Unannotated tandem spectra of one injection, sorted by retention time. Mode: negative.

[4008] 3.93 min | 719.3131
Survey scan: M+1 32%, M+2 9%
MZ=635.276 int=100
MZ=152.991 int=67
MZ=388.981 int=67
MZ=406.998 int=67
MZ=182.055 int=33
MZ=183.053 int=33
MZ=241.081 int=33
MZ=255.228 int=33
MZ=463.022 int=33
MZ=717.042 int=33
MZ=94.982 int=29
MZ=122.983 int=29
MZ=158.045 int=29
MZ=167.107 int=29
MZ=266.914 int=29
MZ=288.278 int=29
MZ=297.128 int=29
MZ=329.175 int=29
MZ=333.059 int=29
MZ=339.186 int=29
MZ=346.056 int=29
MZ=347.977 int=29
MZ=364.080 int=29
MZ=374.988 int=29
MZ=376.159 int=29
MZ=389.222 int=29
MZ=521.033 int=29
MZ=521.999 int=29
MZ=559.798 int=29
MZ=561.062 int=29
MZ=562.041 int=29
MZ=566.210 int=29
MZ=575.221 int=29
MZ=593.014 int=29
MZ=597.265 int=29
MZ=599.028 int=29

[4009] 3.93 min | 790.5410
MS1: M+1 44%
MZ=656.432 int=100
MZ=730.463 int=35
MZ=719.279 int=29
MZ=671.386 int=7
MZ=686.958 int=7
MZ=730.979 int=7
MZ=370.979 int=6
MZ=373.096 int=6
MZ=410.985 int=6
MZ=467.976 int=6
MZ=509.238 int=6
MZ=517.069 int=6
MZ=520.856 int=6
MZ=539.275 int=6
MZ=550.949 int=6
MZ=584.105 int=6
MZ=587.987 int=6
MZ=626.941 int=6
MZ=629.865 int=6
MZ=630.955 int=6
MZ=639.494 int=6
MZ=646.954 int=6
MZ=653.095 int=6
MZ=654.417 int=6
MZ=658.392 int=6
MZ=684.353 int=6
MZ=722.728 int=6
MZ=728.584 int=6
MZ=734.929 int=6
MZ=754.332 int=6

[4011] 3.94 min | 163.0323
MZ=75.011 int=100
MZ=60.989 int=21
MZ=91.021 int=21

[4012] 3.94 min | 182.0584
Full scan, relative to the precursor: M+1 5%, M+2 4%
MZ=79.958 int=100
MZ=124.006 int=16
MZ=80.962 int=5

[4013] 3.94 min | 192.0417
MZ=79.959 int=100
MZ=63.964 int=60
MZ=120.047 int=40
MZ=80.967 int=20
MZ=90.984 int=20
MZ=92.997 int=20
MZ=108.008 int=20
MZ=124.001 int=20
MZ=148.029 int=20
MZ=182.053 int=20
MZ=64.973 int=17
MZ=67.006 int=17
MZ=68.016 int=17
MZ=71.008 int=17
MZ=85.033 int=17
MZ=94.040 int=17
MZ=105.050 int=17
MZ=121.046 int=17
MZ=138.019 int=17
MZ=177.087 int=17
MZ=180.047 int=17

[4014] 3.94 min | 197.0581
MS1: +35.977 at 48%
MZ=59.015 int=100
MZ=76.968 int=67
MZ=119.018 int=67
MZ=61.988 int=29
MZ=63.965 int=29
MZ=72.990 int=29
MZ=80.959 int=29
MZ=94.981 int=29
MZ=101.002 int=29
MZ=115.046 int=29
MZ=126.055 int=29
MZ=130.989 int=29
MZ=134.046 int=29

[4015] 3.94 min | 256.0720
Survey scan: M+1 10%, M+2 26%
MZ=59.014 int=100
MZ=58.030 int=33
MZ=61.989 int=33
MZ=83.048 int=33
MZ=100.043 int=33
MZ=101.025 int=33
MZ=228.945 int=33
MZ=42.001 int=29
MZ=66.011 int=29
MZ=71.017 int=29
MZ=76.968 int=29
MZ=82.010 int=29
MZ=86.009 int=29
MZ=89.028 int=29
MZ=101.859 int=29
MZ=118.984 int=29
MZ=124.009 int=29
MZ=126.001 int=29
MZ=130.045 int=29
MZ=141.042 int=29
MZ=142.052 int=29
MZ=144.094 int=29
MZ=152.080 int=29
MZ=164.039 int=29
MZ=171.008 int=29
MZ=182.051 int=29
MZ=182.169 int=29
MZ=194.140 int=29

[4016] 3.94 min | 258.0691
MZ=72.008 int=100
MZ=59.016 int=50
MZ=89.024 int=50
MZ=94.978 int=50
MZ=181.006 int=50
MZ=198.004 int=50
MZ=42.001 int=43
MZ=43.001 int=43
MZ=55.019 int=43
MZ=63.964 int=43
MZ=81.034 int=43
MZ=85.032 int=43
MZ=87.017 int=43
MZ=88.041 int=43
MZ=100.040 int=43
MZ=102.044 int=43
MZ=110.040 int=43
MZ=112.081 int=43
MZ=117.049 int=43
MZ=124.072 int=43
MZ=157.087 int=43
MZ=170.120 int=43
MZ=174.989 int=43
MZ=196.164 int=43
MZ=201.831 int=43
MZ=221.850 int=43
MZ=230.092 int=43

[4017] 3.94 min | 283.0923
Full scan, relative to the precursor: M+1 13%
MZ=61.988 int=100

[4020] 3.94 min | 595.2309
MZ=428.243 int=100
MZ=530.976 int=67
MZ=61.987 int=33
MZ=142.990 int=33
MZ=154.991 int=33
MZ=182.053 int=33
MZ=261.067 int=33
MZ=381.180 int=33
MZ=425.163 int=33
MZ=472.279 int=33
MZ=535.015 int=33
MZ=551.183 int=33
MZ=95.022 int=29
MZ=98.025 int=29
MZ=111.000 int=29
MZ=122.971 int=29
MZ=126.900 int=29
MZ=172.024 int=29
MZ=183.052 int=29
MZ=188.117 int=29
MZ=198.972 int=29
MZ=225.068 int=29
MZ=226.170 int=29
MZ=227.078 int=29
MZ=244.093 int=29
MZ=398.942 int=29
MZ=403.146 int=29
MZ=408.028 int=29
MZ=410.188 int=29
MZ=412.166 int=29
MZ=413.220 int=29
MZ=414.990 int=29
MZ=431.223 int=29
MZ=443.309 int=29
MZ=451.149 int=29
MZ=454.220 int=29

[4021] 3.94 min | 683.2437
MZ=122.977 int=100
MZ=79.963 int=7
MZ=182.059 int=7
MZ=623.245 int=7
MZ=94.981 int=6
MZ=100.040 int=6
MZ=108.015 int=6
MZ=111.077 int=6
MZ=141.017 int=6
MZ=167.045 int=6
MZ=190.059 int=6
MZ=216.112 int=6
MZ=257.938 int=6
MZ=280.056 int=6
MZ=286.078 int=6
MZ=335.076 int=6
MZ=343.210 int=6
MZ=350.978 int=6
MZ=356.101 int=6
MZ=384.209 int=6
MZ=478.241 int=6
MZ=497.030 int=6
MZ=515.332 int=6
MZ=522.555 int=6
MZ=523.021 int=6
MZ=523.136 int=6
MZ=524.551 int=6
MZ=525.038 int=6
MZ=527.220 int=6
MZ=535.155 int=6
MZ=541.019 int=6
MZ=554.931 int=6
MZ=575.356 int=6
MZ=579.283 int=6
MZ=580.132 int=6
MZ=589.058 int=6

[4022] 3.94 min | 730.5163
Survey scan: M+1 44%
MZ=656.451 int=100
MZ=182.049 int=50
MZ=335.061 int=50
MZ=431.345 int=25
MZ=671.052 int=25
MZ=200.040 int=21
MZ=206.080 int=21
MZ=327.174 int=21
MZ=342.211 int=21
MZ=346.082 int=21
MZ=351.128 int=21
MZ=388.081 int=21
MZ=389.017 int=21
MZ=390.096 int=21
MZ=394.201 int=21
MZ=448.315 int=21
MZ=467.083 int=21
MZ=482.250 int=21
MZ=504.909 int=21
MZ=535.002 int=21
MZ=566.077 int=21
MZ=568.007 int=21
MZ=570.079 int=21
MZ=588.298 int=21
MZ=588.952 int=21
MZ=620.883 int=21
MZ=624.965 int=21
MZ=656.760 int=21
MZ=664.218 int=21
MZ=665.385 int=21
MZ=667.464 int=21
MZ=668.386 int=21
MZ=671.704 int=21

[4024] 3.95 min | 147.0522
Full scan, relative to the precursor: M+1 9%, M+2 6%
MZ=61.991 int=100
MZ=44.018 int=8
MZ=57.036 int=8
MZ=62.999 int=8

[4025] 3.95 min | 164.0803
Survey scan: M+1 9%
MZ=103.053 int=100
MZ=72.010 int=34
MZ=147.041 int=13
MZ=77.039 int=8
MZ=44.999 int=5
MZ=91.056 int=5
MZ=119.047 int=5

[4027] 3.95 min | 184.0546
MZ=81.953 int=100
MZ=79.956 int=33
MZ=182.047 int=22
MZ=80.965 int=11
MZ=82.960 int=11
MZ=106.983 int=11
MZ=123.997 int=11
MZ=126.009 int=11
MZ=152.016 int=11
MZ=58.043 int=9
MZ=61.985 int=9
MZ=97.021 int=9
MZ=98.012 int=9
MZ=135.060 int=9
MZ=139.007 int=9
MZ=140.072 int=9
MZ=154.015 int=9
MZ=166.006 int=9

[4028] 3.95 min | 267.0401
MZ=182.049 int=100
MZ=135.029 int=98
MZ=61.990 int=9
MZ=124.004 int=9
MZ=62.963 int=5
MZ=79.963 int=5
MZ=80.960 int=5
MZ=81.950 int=5
MZ=89.024 int=5
MZ=92.024 int=5
MZ=108.022 int=5
MZ=138.031 int=5
MZ=180.030 int=5
MZ=43.000 int=4
MZ=59.015 int=4
MZ=87.007 int=4
MZ=115.043 int=4
MZ=122.980 int=4
MZ=127.024 int=4
MZ=127.844 int=4
MZ=129.061 int=4
MZ=139.128 int=4
MZ=151.074 int=4
MZ=152.106 int=4
MZ=162.025 int=4
MZ=184.080 int=4
MZ=186.970 int=4

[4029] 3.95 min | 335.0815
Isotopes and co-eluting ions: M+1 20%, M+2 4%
MZ=125.038 int=100
MZ=61.989 int=17
MZ=110.984 int=17
MZ=122.974 int=11
MZ=191.008 int=11
MZ=41.999 int=6
MZ=59.015 int=6
MZ=116.070 int=6
MZ=119.023 int=6
MZ=135.032 int=6
MZ=167.004 int=6
MZ=179.013 int=6
MZ=182.049 int=6
MZ=209.024 int=6
MZ=299.142 int=6
MZ=57.036 int=5
MZ=75.010 int=5
MZ=78.958 int=5
MZ=89.025 int=5
MZ=97.031 int=5
MZ=112.954 int=5
MZ=129.997 int=5
MZ=138.021 int=5
MZ=142.993 int=5
MZ=147.066 int=5
MZ=152.002 int=5
MZ=153.001 int=5
MZ=158.050 int=5
MZ=159.054 int=5
MZ=161.055 int=5
MZ=175.030 int=5
MZ=176.966 int=5
MZ=192.968 int=5
MZ=195.018 int=5
MZ=197.080 int=5
MZ=199.081 int=5

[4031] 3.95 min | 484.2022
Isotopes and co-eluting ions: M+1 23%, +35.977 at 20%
MZ=61.988 int=100
MZ=182.047 int=7
MZ=281.113 int=7
MZ=124.011 int=3
MZ=152.991 int=3
MZ=184.047 int=3
MZ=424.028 int=3

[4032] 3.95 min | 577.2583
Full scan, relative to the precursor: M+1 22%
MZ=182.049 int=100

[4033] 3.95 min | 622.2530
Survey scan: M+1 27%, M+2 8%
MZ=61.988 int=100
MZ=182.049 int=31
MZ=480.046 int=6
MZ=577.336 int=6

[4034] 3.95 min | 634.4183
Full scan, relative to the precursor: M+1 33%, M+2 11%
MZ=182.051 int=100
MZ=61.987 int=5

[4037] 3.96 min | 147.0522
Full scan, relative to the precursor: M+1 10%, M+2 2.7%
MZ=61.989 int=100
MZ=45.996 int=5
MZ=47.071 int=5
MZ=57.976 int=5
MZ=59.017 int=5

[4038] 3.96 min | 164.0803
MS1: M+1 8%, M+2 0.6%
MZ=103.055 int=100
MZ=72.009 int=52
MZ=147.046 int=24
MZ=77.038 int=7
MZ=91.056 int=7

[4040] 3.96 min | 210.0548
MZ=61.985 int=100
MZ=78.957 int=100
MZ=116.050 int=100
MZ=153.000 int=100
MZ=59.013 int=50
MZ=79.956 int=50
MZ=80.964 int=50
MZ=136.002 int=50
MZ=142.055 int=50
MZ=180.045 int=50
MZ=57.978 int=43
MZ=72.008 int=43
MZ=89.026 int=43
MZ=103.049 int=43
MZ=108.047 int=43
MZ=112.040 int=43
MZ=124.003 int=43
MZ=125.009 int=43
MZ=138.046 int=43
MZ=139.066 int=43
MZ=151.026 int=43
MZ=152.024 int=43
MZ=163.972 int=43
MZ=177.999 int=43

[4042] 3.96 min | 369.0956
MZ=61.989 int=100
MZ=59.012 int=60
MZ=122.977 int=60
MZ=168.029 int=60
MZ=71.014 int=40
MZ=79.954 int=40
MZ=182.057 int=40
MZ=333.224 int=40
MZ=45.002 int=20
MZ=85.033 int=20
MZ=94.981 int=20
MZ=103.043 int=20
MZ=104.033 int=20
MZ=105.016 int=20
MZ=116.044 int=20
MZ=122.062 int=20
MZ=124.045 int=20
MZ=127.041 int=20
MZ=146.044 int=20
MZ=156.030 int=20
MZ=165.080 int=20
MZ=186.053 int=20
MZ=203.079 int=20
MZ=221.074 int=20
MZ=78.918 int=17
MZ=81.033 int=17
MZ=211.025 int=17
MZ=216.055 int=17
MZ=223.107 int=17
MZ=225.070 int=17
MZ=238.099 int=17
MZ=257.154 int=17
MZ=263.151 int=17
MZ=266.054 int=17
MZ=273.124 int=17
MZ=277.028 int=17

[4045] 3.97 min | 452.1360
MZ=61.992 int=100
MZ=122.972 int=100
MZ=231.021 int=100
MZ=368.275 int=100
MZ=124.001 int=50
MZ=238.095 int=50
MZ=378.994 int=50
MZ=392.139 int=50
MZ=452.137 int=50
MZ=72.010 int=43
MZ=72.991 int=43
MZ=80.914 int=43
MZ=87.028 int=43
MZ=98.037 int=43
MZ=112.088 int=43
MZ=114.016 int=43
MZ=129.109 int=43
MZ=142.045 int=43
MZ=148.050 int=43
MZ=156.018 int=43
MZ=165.089 int=43
MZ=167.042 int=43
MZ=168.987 int=43
MZ=177.089 int=43
MZ=187.064 int=43
MZ=187.861 int=43
MZ=194.048 int=43
MZ=283.254 int=43
MZ=285.068 int=43
MZ=288.059 int=43
MZ=300.069 int=43
MZ=301.041 int=43
MZ=313.129 int=43
MZ=320.106 int=43
MZ=352.124 int=43
MZ=365.223 int=43

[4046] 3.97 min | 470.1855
MZ=61.988 int=100
MZ=182.045 int=21
MZ=306.090 int=21
MZ=183.067 int=11
MZ=201.029 int=11
MZ=390.146 int=11
MZ=407.183 int=11
MZ=410.126 int=11
MZ=452.329 int=11
MZ=41.998 int=9
MZ=59.015 int=9
MZ=79.958 int=9
MZ=100.037 int=9
MZ=113.024 int=9
MZ=124.009 int=9
MZ=136.843 int=9
MZ=137.048 int=9
MZ=142.052 int=9
MZ=154.008 int=9
MZ=164.071 int=9
MZ=168.029 int=9
MZ=173.113 int=9
MZ=178.134 int=9
MZ=186.039 int=9
MZ=193.080 int=9
MZ=202.043 int=9
MZ=222.026 int=9
MZ=248.879 int=9
MZ=253.925 int=9
MZ=258.115 int=9
MZ=266.134 int=9
MZ=277.208 int=9
MZ=279.038 int=9
MZ=295.005 int=9
MZ=300.064 int=9
MZ=305.033 int=9

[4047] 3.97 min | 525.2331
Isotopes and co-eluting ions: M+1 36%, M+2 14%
MZ=462.239 int=100
MZ=61.990 int=70
MZ=122.972 int=70
MZ=301.038 int=28
MZ=68.996 int=14
MZ=94.984 int=14
MZ=112.983 int=14
MZ=182.043 int=14
MZ=312.195 int=14
MZ=322.060 int=14
MZ=361.075 int=14
MZ=383.062 int=14
MZ=465.238 int=14
MZ=471.229 int=14
MZ=489.238 int=14
MZ=79.956 int=12
MZ=98.954 int=12
MZ=100.037 int=12
MZ=102.995 int=12
MZ=129.042 int=12
MZ=134.985 int=12
MZ=168.020 int=12
MZ=169.062 int=12
MZ=193.095 int=12
MZ=197.090 int=12
MZ=359.951 int=12
MZ=363.142 int=12
MZ=367.035 int=12
MZ=379.065 int=12
MZ=380.045 int=12
MZ=383.172 int=12
MZ=396.655 int=12
MZ=397.044 int=12
MZ=399.276 int=12
MZ=410.149 int=12
MZ=429.063 int=12

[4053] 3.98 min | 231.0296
MZ=96.963 int=100
MZ=171.017 int=22
MZ=59.014 int=15
MZ=127.021 int=15
MZ=73.027 int=7
MZ=79.956 int=7
MZ=83.048 int=7
MZ=101.025 int=7
MZ=130.066 int=7
MZ=143.119 int=7
MZ=149.014 int=7
MZ=151.059 int=7
MZ=171.131 int=7
MZ=42.998 int=6
MZ=50.062 int=6
MZ=61.992 int=6
MZ=71.019 int=6
MZ=81.031 int=6
MZ=94.975 int=6
MZ=109.029 int=6
MZ=111.987 int=6
MZ=119.036 int=6
MZ=125.041 int=6
MZ=129.002 int=6
MZ=138.970 int=6
MZ=160.080 int=6
MZ=161.048 int=6
MZ=168.998 int=6
MZ=169.137 int=6
MZ=220.181 int=6

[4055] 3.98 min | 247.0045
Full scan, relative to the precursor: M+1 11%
MZ=123.045 int=100
MZ=203.007 int=10
MZ=41.998 int=5
MZ=80.966 int=5
MZ=89.020 int=5
MZ=119.036 int=5
MZ=122.036 int=5
MZ=147.043 int=5
MZ=165.079 int=5
MZ=186.982 int=5
MZ=204.009 int=5
MZ=41.004 int=4
MZ=43.025 int=4
MZ=59.012 int=4
MZ=61.991 int=4
MZ=68.017 int=4
MZ=72.994 int=4
MZ=86.000 int=4
MZ=96.958 int=4
MZ=99.005 int=4
MZ=109.046 int=4
MZ=124.004 int=4
MZ=125.033 int=4
MZ=127.054 int=4
MZ=134.033 int=4
MZ=136.009 int=4
MZ=140.983 int=4
MZ=144.082 int=4
MZ=152.012 int=4
MZ=175.114 int=4
MZ=181.155 int=4
MZ=184.981 int=4

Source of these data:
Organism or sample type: Haliotis discus hannai
Instrument: ABI Sciex 5600 TripleTOF
Sample: material: hepatopancreas; method: negative ion mode, HILIC; acclimation: 30 °C for 62 days; treatment: 31 °C acute heat for 3 hours; heat exposure: group H exposure to 31°C for 3hours; chromatography: HILIC; Acquity UPLC BEH Amide (100 x 2.1mm, 1.7µm)
Dataset: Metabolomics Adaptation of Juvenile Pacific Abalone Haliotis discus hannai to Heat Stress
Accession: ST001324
